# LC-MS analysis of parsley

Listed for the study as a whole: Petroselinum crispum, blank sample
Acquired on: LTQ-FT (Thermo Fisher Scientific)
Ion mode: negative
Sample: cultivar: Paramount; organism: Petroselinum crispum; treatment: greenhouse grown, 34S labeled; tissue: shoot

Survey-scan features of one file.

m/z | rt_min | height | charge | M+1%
437.2396 | 55.27 | 1.6e4 | - | -
827.4434 | 55.40 | 2.1e4 | 1 | 45
721.1774 | 55.48 | 8.6e4 | 1 | 36
805.2198 | 55.48 | 5.6e4 | 1 | 40
731.1826 | 55.48 | 2.1e4 | 2 | 75
687.1930 | 55.48 | 2.0e4 | 2 | 59
677.1879 | 55.48 | 1.9e4 | 1 | 40
1003.2520 | 55.52 | 6.3e4 | 1 | 47
919.3044 | 55.56 | 1.8e4 | 1 | 58
905.3465 | 55.64 | 2.3e4 | 1 | 36
795.1788 | 55.64 | 2.0e4 | 1 | 43
839.2054 | 55.64 | 1.9e4 | 1 | 48
531.2821 | 55.70 | 4.4e4 | 1 | 24
781.2932 | 55.70 | 3.4e4 | 1 | 36
1211.2907 | 55.70 | 2.4e4 | 1 | 53
1147.4636 | 55.70 | 2.3e4 | 1 | 56
1231.3530 | 55.74 | 8.2e4 | 1 | 60
1089.4220 | 55.74 | 6.9e4 | 1 | 63
1173.8116 | 55.74 | 2.0e4 | - | -
571.1833 | 55.78 | 2.2e4 | 1 | 34
650.0686 | 55.78 | 1.8e4 | - | -
581.6345 | 55.78 | 1.8e4 | - | -
526.2471 | 55.78 | 1.7e4 | - | -
1381.3506 | 55.78 | 1.6e4 | - | -
615.1581 | 55.82 | 4.8e4 | - | -
1144.2909 | 55.82 | 3.0e4 | 2 | 123
1395.3459 | 55.82 | 3.0e4 | 1 | 46
1423.3622 | 55.82 | 2.8e4 | 2 | 145
951.2222 | 55.82 | 2.3e4 | 1 | 51
829.2209 | 55.82 | 2.2e4 | 1 | 34
865.2219 | 55.82 | 1.7e4 | 2 | 130
469.1512 | 55.86 | 8.7e4 | 1 | 29
349.0935 | 55.86 | 5.2e4 | 1 | 14
163.0399 | 55.86 | 2.4e4 | - | -
650.0369 | 55.86 | 2.1e4 | - | -
111.4280 | 55.86 | 1.9e4 | - | -
1115.7725 | 55.89 | 4.0e4 | 1 | 37
557.1434 | 55.89 | 3.5e4 | - | -
836.2002 | 55.89 | 3.1e4 | 2 | 88
581.6119 | 55.89 | 2.5e4 | - | -
526.2242 | 55.89 | 2.3e4 | - | -
581.6237 | 55.89 | 2.1e4 | - | -
1169.1882 | 55.89 | 1.9e4 | 1 | 72
613.9253 | 55.89 | 1.8e4 | - | -
579.1130 | 55.89 | 1.8e4 | 1 | 29
557.1519 | 55.89 | 1.8e4 | - | -
557.1483 | 55.89 | 1.7e4 | - | -
736.7051 | 55.89 | 1.6e4 | - | -
739.2104 | 55.93 | 2.5e4 | - | -
163.0402 | 55.93 | 2.5e4 | - | -
953.2747 | 55.93 | 2.4e4 | 1 | 54
526.2339 | 55.93 | 2.1e4 | - | -
1116.2249 | 55.93 | 1.9e4 | - | -
1394.3422 | 55.93 | 1.8e4 | 2 | 173
1207.2794 | 55.96 | 2.0e4 | 1 | 59
163.0406 | 55.96 | 1.8e4 | - | -
657.0559 | 56.00 | 2.0e4 | 1 | 32
679.3558 | 56.06 | 1.9e4 | - | -
957.3049 | 56.10 | 2.7e4 | 1 | 45
943.2676 | 56.13 | 4.7e4 | 1 | 48
819.2359 | 56.13 | 4.2e4 | 1 | 39
919.3042 | 56.18 | 4.0e4 | 1 | 56
829.2200 | 56.30 | 4.2e4 | 1 | 38
551.1313 | 56.34 | 1.8e4 | 2 | 53
1103.2696 | 56.37 | 2.7e4 | 1 | 52
653.1290 | 56.41 | 2.9e4 | 1 | 33
747.2519 | 56.41 | 1.9e4 | 1 | 41
637.1553 | 56.44 | 3.8e4 | 1 | 27
123.0368 | 56.44 | 3.7e4 | - | -
526.2594 | 56.48 | 3.5e4 | - | -
1265.3211 | 56.48 | 3.2e4 | 1 | 53
1253.3347 | 56.48 | 2.7e4 | 1 | 79
1269.3059 | 56.48 | 2.6e4 | 1 | 66
715.0985 | 56.48 | 2.1e4 | 1 | 26
442.0593 | 56.48 | 1.6e4 | - | -
1285.2691 | 56.52 | 3.7e4 | 1 | 74
581.6548 | 56.52 | 2.9e4 | - | -
613.9636 | 56.52 | 2.8e4 | 1 | 23
553.1729 | 56.52 | 2.6e4 | - | -
690.7058 | 56.52 | 2.5e4 | - | -
1015.3469 | 56.52 | 2.4e4 | 1 | 45
650.0836 | 56.52 | 2.2e4 | - | -
480.5009 | 56.52 | 2.2e4 | - | -
736.7539 | 56.52 | 2.1e4 | - | -
552.5729 | 56.52 | 1.9e4 | - | -
615.1044 | 56.52 | 1.8e4 | - | -
123.0368 | 56.56 | 6.2e4 | - | -
509.1829 | 56.56 | 3.4e4 | 1 | 39
451.1254 | 56.56 | 3.3e4 | 1 | 23
675.1945 | 56.60 | 6.1e4 | 1 | 34
1263.3781 | 56.60 | 5.4e4 | 1 | 68
676.2922 | 56.60 | 5.3e4 | 1 | 31
923.2643 | 56.60 | 3.5e4 | 2 | 124
713.1506 | 56.60 | 2.5e4 | - | -
246.2802 | 56.60 | 2.3e4 | - | -
615.1228 | 56.60 | 2.2e4 | 1 | 46
615.1091 | 56.60 | 2.1e4 | 1 | 36
612.3788 | 56.60 | 2.0e4 | - | -
123.2377 | 56.60 | 1.8e4 | - | -
1231.2646 | 56.63 | 6.0e4 | 1 | 85
427.1406 | 56.63 | 5.9e4 | - | -
581.6458 | 56.63 | 5.6e4 | - | -
647.1991 | 56.63 | 5.2e4 | 1 | 31
1292.4703 | 56.63 | 4.5e4 | 1 | 92
480.4878 | 56.63 | 4.2e4 | - | -
469.1362 | 56.63 | 4.0e4 | 1 | 24
1231.4229 | 56.63 | 3.7e4 | 1 | 34
690.6916 | 56.63 | 3.7e4 | - | -
552.5618 | 56.63 | 3.4e4 | - | -
1467.4270 | 56.63 | 3.2e4 | 2 | 164
442.0516 | 56.63 | 2.7e4 | - | -
619.1839 | 56.63 | 2.6e4 | - | -
1105.1072 | 56.63 | 2.4e4 | - | -
1283.8585 | 56.63 | 2.3e4 | 2 | 84
616.1407 | 56.63 | 2.2e4 | 1 | 53
617.9894 | 56.63 | 2.2e4 | - | -
425.1458 | 56.63 | 2.1e4 | - | -
1231.2112 | 56.63 | 2.0e4 | 1 | 58
409.3070 | 56.63 | 2.0e4 | - | -
502.3316 | 56.63 | 1.9e4 | - | -
356.4945 | 56.63 | 1.9e4 | - | -
789.3707 | 56.63 | 1.8e4 | - | -
381.0833 | 56.63 | 1.8e4 | - | -
471.1228 | 56.63 | 1.8e4 | - | -
571.1836 | 56.67 | 3.8e4 | 1 | 42
613.9462 | 56.67 | 3.7e4 | 1 | 23
615.1320 | 56.67 | 3.2e4 | 1 | 32
650.0568 | 56.70 | 5.5e4 | - | -
1087.2702 | 56.70 | 4.4e4 | 1 | 57
409.3017 | 56.70 | 1.7e4 | - | -
581.6255 | 56.73 | 7.0e4 | - | -
1202.8346 | 56.73 | 5.4e4 | - | -
480.4771 | 56.73 | 4.4e4 | - | -
1438.4019 | 56.73 | 3.7e4 | 2 | 107
1017.3643 | 56.73 | 3.2e4 | 1 | 59
409.2935 | 56.73 | 2.3e4 | - | -
1236.4262 | 56.73 | 2.1e4 | - | -
615.1507 | 56.76 | 6.7e4 | - | -
943.2694 | 56.76 | 6.2e4 | 1 | 52
1481.4051 | 56.76 | 5.6e4 | 2 | 121
613.9349 | 56.76 | 5.2e4 | - | -
1277.3212 | 56.76 | 4.7e4 | 1 | 67
471.1222 | 56.76 | 2.9e4 | - | -
1409.3831 | 56.76 | 2.2e4 | - | -
356.4842 | 56.76 | 2.0e4 | - | -
1452.3827 | 56.80 | 7.9e4 | 2 | 127
736.7174 | 56.80 | 4.8e4 | - | -
690.6754 | 56.80 | 4.5e4 | - | -
1380.3627 | 56.80 | 3.7e4 | 2 | 222
850.0527 | 56.80 | 2.9e4 | - | -
473.1357 | 56.80 | 2.1e4 | - | -
502.3114 | 56.80 | 2.0e4 | - | -
557.1120 | 56.83 | 7.2e4 | - | -
163.0398 | 56.83 | 5.8e4 | - | -
480.4653 | 56.83 | 5.6e4 | - | -
1173.8107 | 56.83 | 3.4e4 | - | -
409.2875 | 56.83 | 2.8e4 | - | -
307.0826 | 56.83 | 2.2e4 | - | -
381.0608 | 56.83 | 2.0e4 | - | -
650.0440 | 56.86 | 6.2e4 | - | -
480.4718 | 56.86 | 4.9e4 | - | -
111.4281 | 56.86 | 4.2e4 | - | -
1144.2909 | 56.86 | 4.1e4 | 2 | 128
442.0285 | 56.86 | 3.2e4 | - | -
557.0982 | 56.86 | 3.1e4 | - | -
442.0362 | 56.86 | 2.9e4 | - | -
789.3301 | 56.86 | 2.9e4 | - | -
920.8855 | 56.86 | 2.6e4 | - | -
557.0936 | 56.86 | 2.1e4 | - | -
581.5975 | 56.86 | 1.9e4 | - | -
1072.7723 | 56.86 | 1.8e4 | - | -
581.6115 | 56.89 | 7.4e4 | - | -
552.5320 | 56.89 | 4.9e4 | - | -
1227.8197 | 56.89 | 2.6e4 | - | -
381.0661 | 56.89 | 1.8e4 | - | -
1351.3387 | 56.92 | 6.9e4 | 2 | 133
223.0615 | 56.92 | 6.1e4 | - | -
690.6583 | 56.92 | 4.6e4 | - | -
513.1510 | 56.92 | 2.7e4 | 1 | 40
557.0900 | 56.92 | 2.2e4 | - | -
559.1248 | 56.92 | 1.8e4 | - | -
1116.4261 | 56.92 | 1.7e4 | - | -
557.0784 | 56.92 | 1.6e4 | - | -
1116.1568 | 56.97 | 3.2e4 | - | -
557.1586 | 56.97 | 2.8e4 | - | -
1116.3577 | 56.97 | 2.7e4 | 1 | 44
557.1700 | 56.97 | 2.1e4 | - | -
1115.4715 | 56.97 | 2.1e4 | - | -
334.8800 | 56.97 | 1.6e4 | - | -
581.6348 | 57.01 | 7.7e4 | - | -
650.0611 | 57.01 | 6.5e4 | - | -
557.1511 | 57.01 | 4.2e4 | - | -
514.1329 | 57.01 | 3.7e4 | - | -
1397.3467 | 57.01 | 3.5e4 | - | -
1116.1382 | 57.01 | 1.9e4 | - | -
557.0858 | 57.01 | 1.9e4 | - | -
1112.1839 | 57.01 | 1.7e4 | - | -
1115.1721 | 57.05 | 9.0e4 | 1 | 70
163.0399 | 57.05 | 5.7e4 | - | -
223.2622 | 57.05 | 3.3e4 | - | -
1114.2652 | 57.05 | 2.0e4 | - | -
1115.0890 | 57.05 | 1.9e4 | 3 | 104
1116.4090 | 57.05 | 1.8e4 | - | -
473.1381 | 57.05 | 1.7e4 | - | -
557.1072 | 57.08 | 9.4e4 | - | -
223.0614 | 57.08 | 6.4e4 | - | -
613.9226 | 57.08 | 5.6e4 | - | -
526.2052 | 57.08 | 4.6e4 | - | -
650.0183 | 57.08 | 4.6e4 | - | -
736.6969 | 57.08 | 4.6e4 | - | -
613.9040 | 57.08 | 4.2e4 | - | -
480.4561 | 57.08 | 4.1e4 | - | -
552.5213 | 57.08 | 3.4e4 | - | -
1105.0276 | 57.08 | 3.3e4 | - | -
1116.3443 | 57.08 | 2.7e4 | 1 | 45
442.0237 | 57.08 | 2.6e4 | - | -
557.1543 | 57.08 | 2.6e4 | - | -
1004.5760 | 57.08 | 2.6e4 | - | -
409.2823 | 57.08 | 2.4e4 | - | -
356.4721 | 57.08 | 2.3e4 | - | -
557.1623 | 57.08 | 2.3e4 | - | -
557.1661 | 57.08 | 2.3e4 | - | -
409.2770 | 57.08 | 2.2e4 | - | -
1115.0141 | 57.08 | 2.0e4 | 3 | 267
1106.1208 | 57.08 | 1.9e4 | - | -
502.2905 | 57.08 | 1.9e4 | - | -
1114.9848 | 57.08 | 1.9e4 | 2 | 85
1116.3897 | 57.08 | 1.9e4 | - | -
1115.0590 | 57.08 | 1.8e4 | 3 | 140
1396.8475 | 57.11 | 7.8e4 | - | -
163.0402 | 57.11 | 6.9e4 | - | -
836.2004 | 57.11 | 6.8e4 | 2 | 91
650.0316 | 57.11 | 6.7e4 | - | -
581.6022 | 57.11 | 5.2e4 | - | -
526.2139 | 57.11 | 4.9e4 | - | -
613.9133 | 57.11 | 3.8e4 | - | -
480.4481 | 57.11 | 3.2e4 | - | -
552.5128 | 57.11 | 2.7e4 | - | -
442.0181 | 57.11 | 2.6e4 | - | -
1115.1039 | 57.11 | 2.6e4 | - | -
789.3044 | 57.11 | 2.4e4 | - | -
739.2106 | 57.11 | 2.4e4 | - | -
1394.2634 | 57.11 | 2.3e4 | 2 | 168
1115.0739 | 57.11 | 2.0e4 | 3 | 118
1124.5632 | 57.11 | 2.0e4 | - | -
409.2714 | 57.11 | 1.9e4 | - | -
557.0824 | 57.11 | 1.9e4 | - | -
442.0113 | 57.11 | 1.8e4 | - | -
920.8338 | 57.11 | 1.7e4 | - | -
1116.3756 | 57.11 | 1.7e4 | - | -
557.1777 | 57.11 | 1.7e4 | - | -
1213.2418 | 57.11 | 1.6e4 | - | -
526.2212 | 57.14 | 7.3e4 | - | -
1116.7733 | 57.14 | 6.8e4 | - | -
163.0405 | 57.14 | 4.1e4 | - | -
1115.1340 | 57.14 | 3.6e4 | - | -
502.3026 | 57.14 | 2.0e4 | - | -
1114.9241 | 57.14 | 1.6e4 | - | -
559.4401 | 57.14 | 1.6e4 | - | -
356.4792 | 57.14 | 1.6e4 | - | -
552.5019 | 57.18 | 2.5e4 | - | -
350.0967 | 57.22 | 2.3e4 | - | -
526.1933 | 57.25 | 4.0e4 | - | -
1207.2792 | 57.25 | 3.1e4 | - | -
650.0036 | 57.25 | 3.1e4 | - | -
480.4392 | 57.25 | 2.8e4 | - | -
690.6274 | 57.25 | 2.4e4 | - | -
613.8846 | 57.25 | 2.2e4 | - | -
655.1078 | 57.25 | 2.2e4 | - | -
557.0969 | 57.25 | 1.9e4 | - | -
442.0034 | 57.25 | 1.6e4 | - | -
1137.2505 | 57.28 | 3.5e4 | 1 | 54
1277.3249 | 57.28 | 2.8e4 | 1 | 80
1187.4013 | 57.28 | 1.8e4 | 1 | 70
1169.1876 | 57.31 | 4.1e4 | 1 | 57
1153.2237 | 57.31 | 2.7e4 | 1 | 64
675.1943 | 57.34 | 3.9e4 | 1 | 31
579.1129 | 57.34 | 1.9e4 | 1 | 26
657.0555 | 57.34 | 1.7e4 | - | -
1389.3777 | 57.38 | 1.7e4 | 1 | 98
719.1841 | 57.38 | 1.6e4 | 1 | 42
787.2461 | 57.49 | 6.4e4 | 1 | 43
587.1411 | 57.60 | 3.9e4 | 1 | 30
933.3196 | 57.60 | 3.2e4 | 1 | 52
979.3256 | 57.60 | 3.1e4 | 1 | 53
572.1357 | 57.64 | 9.0e4 | 2 | 63
1189.2689 | 57.64 | 6.2e4 | 1 | 57
543.1516 | 57.68 | 1.6e4 | 1 | 29
799.2462 | 57.72 | 1.8e4 | 1 | 42
571.1463 | 57.80 | 1.9e4 | 1 | 34
731.1830 | 57.93 | 3.1e4 | 1 | 34
855.2357 | 57.97 | 6.0e4 | 1 | 35
789.2620 | 58.11 | 1.9e4 | 1 | 45
599.2515 | 58.23 | 4.6e4 | 1 | 30
629.2453 | 58.28 | 1.8e4 | 1 | 27
817.2559 | 58.36 | 4.8e4 | 1 | 37
659.2360 | 58.36 | 1.7e4 | 1 | 34
895.3029 | 58.49 | 3.3e4 | 1 | 43
935.4494 | 58.57 | 4.4e4 | 1 | 47
933.4541 | 58.57 | 2.2e4 | 1 | 45
307.0827 | 58.57 | 1.6e4 | - | -
357.1923 | 58.62 | 2.7e4 | 1 | 19
933.3191 | 58.65 | 6.7e4 | 1 | 52
1205.3364 | 58.65 | 4.0e4 | 1 | 70
661.2884 | 58.69 | 4.2e4 | 1 | 37
587.1412 | 58.69 | 2.5e4 | 1 | 29
1009.3354 | 58.81 | 2.0e4 | 1 | 47
857.2520 | 58.85 | 6.0e4 | 1 | 39
903.3088 | 58.85 | 3.0e4 | 1 | 53
963.3302 | 58.85 | 2.2e4 | 1 | 56
735.2145 | 58.99 | 1.9e4 | 1 | 37
669.3858 | 59.03 | 3.5e4 | 1 | 34
949.3135 | 59.03 | 2.4e4 | 1 | 50
676.2713 | 59.03 | 2.1e4 | 1 | 30
673.3079 | 59.07 | 2.8e4 | 1 | 37
1231.3518 | 59.16 | 2.8e4 | 1 | 64
979.3242 | 59.29 | 9.6e4 | 1 | 49
779.1827 | 59.29 | 4.4e4 | 1 | 41
735.1929 | 59.29 | 1.8e4 | 1 | 37
1087.3093 | 59.38 | 2.4e4 | 1 | 63
857.2519 | 59.47 | 2.8e4 | - | -
755.3858 | 59.47 | 1.8e4 | 1 | 41
333.1922 | 59.51 | 1.6e4 | 1 | 20
763.2091 | 59.61 | 2.4e4 | 1 | 34
1173.3087 | 59.74 | 7.7e4 | 1 | 55
943.2672 | 59.74 | 3.0e4 | 1 | 49
1017.4405 | 59.74 | 2.3e4 | 1 | 52
937.3144 | 59.78 | 2.5e4 | 1 | 45
799.2460 | 59.78 | 1.9e4 | 1 | 39
667.1669 | 60.00 | 2.0e4 | 1 | 30
737.3596 | 60.09 | 6.7e4 | 1 | 31
925.4812 | 60.09 | 3.7e4 | 1 | 49
691.3545 | 60.09 | 2.1e4 | 1 | 29
765.2247 | 60.13 | 2.2e4 | 1 | 33
857.2516 | 60.22 | 2.3e4 | 1 | 44
659.2722 | 60.59 | 1.8e4 | 1 | 35
643.2772 | 60.64 | 9.4e4 | 1 | 33
1117.2715 | 60.68 | 4.4e4 | - | -
586.1512 | 60.78 | 1.7e4 | - | -
799.2460 | 60.82 | 1.7e4 | 1 | 38
933.3189 | 60.87 | 2.1e4 | 1 | 50
651.1355 | 61.16 | 4.7e4 | 1 | 29
933.3395 | 61.51 | 5.8e4 | 1 | 45
793.4371 | 61.75 | 7.7e4 | 1 | 40
809.3811 | 61.89 | 3.3e4 | 1 | 39
933.3391 | 62.18 | 1.7e4 | - | -
557.2604 | 62.28 | 4.6e4 | 1 | 26
1112.5120 | 62.62 | 4.8e4 | 1 | 55
1110.5167 | 62.62 | 2.5e4 | 1 | 54
1032.4944 | 63.44 | 4.9e4 | 1 | 51
269.0458 | 63.44 | 4.3e4 | 1 | 14
761.2082 | 63.88 | 3.8e4 | 1 | 34
481.2574 | 63.88 | 1.9e4 | 1 | 21
659.2722 | 63.98 | 1.7e4 | 1 | 31
795.2503 | 64.03 | 1.9e4 | 1 | 39
912.4334 | 64.18 | 2.0e4 | 1 | 44
703.1661 | 64.32 | 7.5e4 | 1 | 32
1002.4843 | 64.32 | 5.3e4 | 1 | 46
1116.5323 | 64.46 | 2.2e4 | 1 | 51
617.1664 | 64.66 | 1.9e4 | 1 | 36
761.2081 | 64.90 | 2.5e4 | 1 | 38
363.1815 | 65.05 | 2.9e4 | 1 | 20
885.4216 | 65.25 | 2.5e4 | 1 | 41
703.1658 | 65.31 | 6.0e4 | 1 | 33
1116.5325 | 65.80 | 1.6e4 | 1 | 60
1027.4958 | 65.90 | 2.5e4 | 1 | 47
927.4328 | 66.15 | 3.1e4 | 1 | 47
859.2815 | 66.51 | 3.9e4 | 1 | 48
1016.4803 | 66.56 | 5.7e4 | 1 | 49
1014.4849 | 66.56 | 2.6e4 | 1 | 59
1034.4894 | 66.56 | 1.7e4 | 1 | 46
693.3333 | 66.77 | 2.5e4 | 1 | 29
703.1662 | 67.02 | 2.4e4 | 1 | 37
928.4641 | 67.17 | 3.0e4 | 1 | 43
803.4061 | 67.22 | 7.2e4 | 1 | 38
955.4267 | 67.22 | 3.9e4 | 1 | 46
953.4314 | 67.22 | 1.7e4 | 1 | 46
867.4227 | 67.22 | 1.7e4 | 1 | 43
849.4119 | 67.27 | 3.2e4 | 1 | 37
883.4163 | 67.62 | 5.3e4 | 1 | 43
988.4851 | 67.77 | 3.8e4 | 1 | 50
986.4901 | 67.77 | 1.7e4 | 1 | 50
841.4318 | 67.82 | 2.3e4 | 1 | 39
1062.5225 | 68.38 | 1.6e4 | 1 | 52
695.3488 | 69.23 | 5.3e4 | 1 | 28
954.4794 | 69.43 | 5.1e4 | 1 | 47
952.4842 | 69.43 | 2.4e4 | 1 | 48
613.3227 | 69.99 | 7.3e4 | 1 | 30
550.2396 | 70.41 | 5.9e4 | 1 | 23
548.2439 | 70.41 | 2.7e4 | 1 | 23
954.4794 | 70.66 | 3.8e4 | 1 | 50
952.4840 | 70.66 | 1.9e4 | 1 | 45
648.3124 | 70.76 | 3.1e4 | 1 | 30
581.2409 | 71.43 | 1.8e4 | 1 | 28
923.3127 | 71.59 | 6.5e4 | 1 | 52
397.1356 | 72.00 | 2.5e4 | - | -
711.3372 | 72.10 | 2.4e4 | 1 | 36
1017.5638 | 73.31 | 3.1e4 | 1 | 63
507.2969 | 73.31 | 2.3e4 | 1 | 30
249.1864 | 73.31 | 2.3e4 | 1 | 14
